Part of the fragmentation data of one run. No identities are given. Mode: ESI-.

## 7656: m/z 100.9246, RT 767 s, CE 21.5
| m/z | rel. int. |
|---|---|
| 99.9244 | 37 |
| 100.9246 | 34 |
| 100.9322 | 100 |
| 101.0231 | 1 |

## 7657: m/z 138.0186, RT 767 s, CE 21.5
| m/z | rel. int. |
|---|---|
| 58.3892 | 3 |
| 64.7346 | 3 |
| 70.1818 | 24 |
| 108.0203 | 11 |
| 126.9344 | 3 |
| 128.8114 | 4 |
| 138.0185 | 100 |

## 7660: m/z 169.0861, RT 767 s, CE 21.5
| m/z | rel. int. |
|---|---|
| 71.0487 | 8 |
| 87.8986 | 5 |
| 97.0643 | 7 |
| 125.0596 | 15 |
| 125.0959 | 100 |
| 169.0866 | 43 |

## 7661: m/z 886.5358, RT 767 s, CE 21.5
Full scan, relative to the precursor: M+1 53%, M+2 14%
| m/z | rel. int. |
|---|---|
| 100.9322 | 18 |
| 115.9194 | 42 |
| 158.9745 | 100 |

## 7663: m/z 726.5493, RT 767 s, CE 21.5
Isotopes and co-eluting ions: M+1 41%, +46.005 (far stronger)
| m/z | rel. int. |
|---|---|
| 59.0124 | 33 |
| 71.0124 | 19 |
| 84.9379 | 1 |
| 87.0073 | 2 |
| 87.0876 | 1 |
| 89.0229 | 49 |
| 101.0230 | 28 |
| 113.0231 | 18 |
| 119.0337 | 34 |
| 131.0337 | 4 |
| 143.0343 | 8 |
| 161.0442 | 5 |
| 167.9245 | 1 |
| 179.0553 | 17 |
| 271.2280 | 6 |
| 292.2664 | 2 |
| 296.2604 | 2 |
| 546.4894 | 58 |
| 546.5759 | 2 |
| 564.5004 | 26 |
| 726.5537 | 100 |

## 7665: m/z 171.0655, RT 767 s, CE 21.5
| m/z | rel. int. |
|---|---|
| 127.0752 | 100 |
| 127.1118 | 15 |
| 171.0649 | 42 |

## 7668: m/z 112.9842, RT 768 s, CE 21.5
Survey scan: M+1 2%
| m/z | rel. int. |
|---|---|
| 68.9943 | 100 |
| 112.9843 | 10 |

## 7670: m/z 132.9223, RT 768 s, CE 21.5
| m/z | rel. int. |
|---|---|
| 100.9322 | 7 |
| 115.9194 | 100 |
| 116.9195 | 4 |
| 132.9223 | 20 |

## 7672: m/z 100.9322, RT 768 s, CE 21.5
| m/z | rel. int. |
|---|---|
| 99.9244 | 30 |
| 100.9023 | 1 |
| 100.9246 | 28 |
| 100.9322 | 100 |
| 100.9659 | 1 |

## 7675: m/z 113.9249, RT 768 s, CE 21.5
| m/z | rel. int. |
|---|---|
| 57.0330 | 2 |
| 59.0488 | 1 |
| 68.9943 | 52 |
| 69.9976 | 47 |
| 97.9299 | 13 |
| 113.9249 | 100 |

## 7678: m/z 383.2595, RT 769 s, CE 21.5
| m/z | rel. int. |
|---|---|
| 163.1125 | 2 |
| 383.2599 | 100 |

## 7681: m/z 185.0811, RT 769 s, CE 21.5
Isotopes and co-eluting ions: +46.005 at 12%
| m/z | rel. int. |
|---|---|
| 123.0799 | 12 |
| 125.0963 | 22 |
| 140.8988 | 64 |
| 141.0909 | 56 |
| 156.8939 | 100 |
| 185.0804 | 50 |

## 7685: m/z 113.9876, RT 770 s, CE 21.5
| m/z | rel. int. |
|---|---|
| 59.0488 | 3 |
| 68.9943 | 100 |
| 69.9976 | 82 |
| 71.0122 | 3 |
| 97.9300 | 25 |
| 113.9874 | 15 |

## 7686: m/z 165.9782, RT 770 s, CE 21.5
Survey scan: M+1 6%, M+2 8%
| m/z | rel. int. |
|---|---|
| 67.8924 | 1 |
| 134.0059 | 2 |
| 165.9781 | 100 |

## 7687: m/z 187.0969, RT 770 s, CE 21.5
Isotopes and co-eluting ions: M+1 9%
| m/z | rel. int. |
|---|---|
| 52.9661 | 2 |
| 54.0381 | 2 |
| 99.9243 | 6 |
| 106.0732 | 3 |
| 115.9192 | 5 |
| 123.0391 | 2 |
| 125.0592 | 3 |
| 125.0958 | 49 |
| 126.0987 | 2 |
| 142.8970 | 9 |
| 143.8979 | 10 |
| 158.8922 | 15 |
| 159.8927 | 19 |
| 187.0969 | 100 |

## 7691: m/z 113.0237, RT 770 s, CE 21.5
| m/z | rel. int. |
|---|---|
| 68.9943 | 100 |

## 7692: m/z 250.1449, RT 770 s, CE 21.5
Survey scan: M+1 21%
| m/z | rel. int. |
|---|---|
| 87.9235 | 2 |
| 95.0784 | 2 |
| 97.1054 | 2 |
| 103.9187 | 4 |
| 204.9778 | 4 |
| 219.2464 | 4 |
| 219.2648 | 3 |
| 250.1447 | 100 |

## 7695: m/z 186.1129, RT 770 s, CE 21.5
| m/z | rel. int. |
|---|---|
| 88.8863 | 4 |
| 125.0958 | 48 |
| 142.8969 | 10 |
| 155.9952 | 4 |
| 158.8917 | 15 |
| 186.1127 | 100 |

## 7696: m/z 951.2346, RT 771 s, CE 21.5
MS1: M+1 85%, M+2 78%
| m/z | rel. int. |
|---|---|
| 74.9077 | 5 |
| 91.0207 | 72 |
| 92.9286 | 5 |
| 114.0231 | 5 |
| 149.0084 | 6 |
| 165.0399 | 100 |
| 179.0279 | 8 |
| 195.0233 | 14 |
| 223.0281 | 36 |
| 239.0595 | 24 |
| 275.9418 | 5 |
| 297.0460 | 10 |
| 313.0814 | 11 |
| 663.0388 | 7 |

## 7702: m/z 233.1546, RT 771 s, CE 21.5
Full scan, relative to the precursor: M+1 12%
| m/z | rel. int. |
|---|---|
| 83.0484 | 1 |
| 97.0640 | 1 |
| 188.9413 | 1 |
| 192.2121 | 1 |
| 196.9916 | 1 |
| 200.9402 | 1 |
| 233.1541 | 100 |

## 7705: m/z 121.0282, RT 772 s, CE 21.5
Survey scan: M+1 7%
| m/z | rel. int. |
|---|---|
| 52.9945 | 3 |
| 66.0647 | 3 |
| 66.0684 | 3 |
| 89.9831 | 3 |
| 94.0282 | 4 |
| 121.0283 | 100 |

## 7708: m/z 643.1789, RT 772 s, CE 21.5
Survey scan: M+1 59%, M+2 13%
| m/z | rel. int. |
|---|---|
| 100.9322 | 20 |
| 115.9194 | 48 |
| 158.9746 | 100 |
| 401.8483 | 5 |
| 422.1099 | 4 |
| 459.6552 | 5 |
| 527.7247 | 5 |
| 552.2606 | 5 |

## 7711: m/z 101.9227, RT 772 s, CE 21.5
| m/z | rel. int. |
|---|---|
| 70.0907 | 11 |
| 70.0950 | 9 |
| 99.9244 | 100 |
| 101.9228 | 63 |

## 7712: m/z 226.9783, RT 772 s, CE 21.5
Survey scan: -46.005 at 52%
| m/z | rel. int. |
|---|---|
| 68.9942 | 8 |
| 112.9842 | 100 |
| 124.0678 | 7 |
| 158.9744 | 9 |
| 194.2352 | 9 |
| 219.0081 | 16 |
| 219.0261 | 11 |

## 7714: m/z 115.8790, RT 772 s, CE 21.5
| m/z | rel. int. |
|---|---|
| 71.0431 | 6 |
| 99.9244 | 100 |

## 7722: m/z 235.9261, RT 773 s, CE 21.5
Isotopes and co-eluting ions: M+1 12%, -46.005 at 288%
| m/z | rel. int. |
|---|---|
| 54.0608 | 7 |
| 82.0880 | 7 |
| 87.9238 | 10 |
| 91.9299 | 17 |
| 103.9187 | 31 |
| 107.9246 | 16 |
| 119.1334 | 7 |
| 135.9920 | 8 |
| 172.1311 | 8 |
| 174.0093 | 21 |
| 176.0245 | 78 |
| 178.0400 | 100 |

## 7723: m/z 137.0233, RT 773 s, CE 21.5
| m/z | rel. int. |
|---|---|
| 70.9897 | 44 |
| 93.0332 | 100 |
| 108.0208 | 9 |
| 137.0234 | 78 |

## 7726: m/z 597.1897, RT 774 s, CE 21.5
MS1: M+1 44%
| m/z | rel. int. |
|---|---|
| 70.0174 | 15 |
| 70.0216 | 31 |
| 85.0606 | 4 |
| 100.9323 | 16 |
| 109.9420 | 4 |
| 110.0725 | 4 |
| 112.9842 | 15 |
| 115.9195 | 40 |
| 118.8777 | 5 |
| 158.9747 | 100 |
| 163.0329 | 10 |
| 250.2098 | 4 |
| 348.3641 | 5 |
| 368.9510 | 5 |

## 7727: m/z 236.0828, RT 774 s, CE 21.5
| m/z | rel. int. |
|---|---|
| 59.0125 | 8 |
| 79.1037 | 8 |
| 91.9300 | 20 |
| 103.9188 | 31 |
| 145.9283 | 12 |
| 174.0085 | 23 |
| 176.0245 | 78 |
| 178.0405 | 100 |
| 190.9261 | 8 |
| 236.0824 | 22 |

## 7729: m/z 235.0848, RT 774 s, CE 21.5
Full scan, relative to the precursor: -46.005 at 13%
| m/z | rel. int. |
|---|---|
| 54.0565 | 21 |
| 90.9323 | 59 |
| 102.9318 | 33 |
| 103.0329 | 20 |
| 103.9192 | 31 |
| 128.9843 | 41 |
| 140.9237 | 20 |
| 145.0163 | 100 |
| 146.9587 | 57 |
| 176.0251 | 27 |
| 178.0397 | 31 |
| 219.2532 | 33 |

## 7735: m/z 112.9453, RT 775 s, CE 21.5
| m/z | rel. int. |
|---|---|
| 68.9943 | 100 |

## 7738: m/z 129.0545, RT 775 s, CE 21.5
| m/z | rel. int. |
|---|---|
| 70.9008 | 100 |
| 70.9040 | 33 |
| 84.9372 | 19 |
| 85.0281 | 59 |
| 99.9243 | 95 |
| 129.0548 | 36 |

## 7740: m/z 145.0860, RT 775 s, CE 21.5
| m/z | rel. int. |
|---|---|
| 83.0488 | 2 |
| 99.9243 | 5 |
| 100.9322 | 65 |
| 101.0593 | 3 |
| 101.9323 | 8 |
| 115.9194 | 100 |
| 116.9195 | 8 |
| 116.9275 | 4 |
| 145.0860 | 2 |

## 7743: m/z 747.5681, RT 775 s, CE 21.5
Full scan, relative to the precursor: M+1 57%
| m/z | rel. int. |
|---|---|
| 246.1242 | 2 |
| 255.2325 | 7 |
| 256.2360 | 10 |
| 257.2387 | 3 |
| 279.2331 | 3 |
| 341.8262 | 3 |
| 439.6718 | 3 |
| 494.4176 | 3 |
| 687.5451 | 100 |
| 687.6655 | 4 |
| 713.0153 | 3 |

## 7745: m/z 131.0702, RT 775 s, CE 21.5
| m/z | rel. int. |
|---|---|
| 85.0645 | 5 |
| 87.0437 | 17 |
| 98.9379 | 5 |
| 99.9244 | 26 |
| 113.9249 | 100 |
| 131.0700 | 14 |

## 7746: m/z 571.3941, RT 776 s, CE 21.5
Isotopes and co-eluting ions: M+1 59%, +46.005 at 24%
| m/z | rel. int. |
|---|---|
| 59.9091 | 1 |
| 59.9130 | 1 |
| 71.0405 | 2 |
| 71.0456 | 4 |
| 71.0491 | 3 |
| 71.0523 | 1 |
| 116.8431 | 1 |
| 125.1591 | 1 |
| 135.1589 | 1 |
| 147.0555 | 4 |
| 162.0250 | 2 |
| 163.0326 | 26 |
| 194.8875 | 1 |
| 226.0671 | 1 |
| 245.1202 | 1 |
| 273.1075 | 2 |
| 412.9042 | 1 |
| 533.8064 | 1 |
| 543.3976 | 11 |
| 571.3940 | 100 |

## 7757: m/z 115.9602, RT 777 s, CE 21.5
| m/z | rel. int. |
|---|---|
| 70.3886 | 15 |
| 99.9243 | 100 |
| 115.9610 | 6 |

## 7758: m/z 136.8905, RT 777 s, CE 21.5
| m/z | rel. int. |
|---|---|
| 93.0332 | 24 |
| 99.0106 | 2 |
| 129.8708 | 2 |
| 136.8905 | 100 |

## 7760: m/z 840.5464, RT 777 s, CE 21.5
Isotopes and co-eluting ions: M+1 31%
| m/z | rel. int. |
|---|---|
| 66.0473 | 3 |
| 68.9942 | 12 |
| 70.8983 | 16 |
| 112.9843 | 100 |
| 479.8749 | 3 |
| 518.7944 | 3 |
| 614.5483 | 4 |
| 667.9175 | 4 |
| 668.0290 | 3 |
| 756.8481 | 4 |

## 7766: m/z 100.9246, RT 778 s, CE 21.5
| m/z | rel. int. |
|---|---|
| 99.9243 | 35 |
| 100.8972 | 1 |
| 100.9027 | 1 |
| 100.9246 | 30 |
| 100.9321 | 100 |
| 100.9647 | 1 |

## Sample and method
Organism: Solanum lycopersicum
Instrument: Thermo Q Exactive Plus Orbitrap
This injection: extract: isopropanol/chloroform/methanol lipid extraction; strain: Moneymaker; treatment: control (no waterlogging); method: C30 reversed phase, negative mode; material: roots
Study: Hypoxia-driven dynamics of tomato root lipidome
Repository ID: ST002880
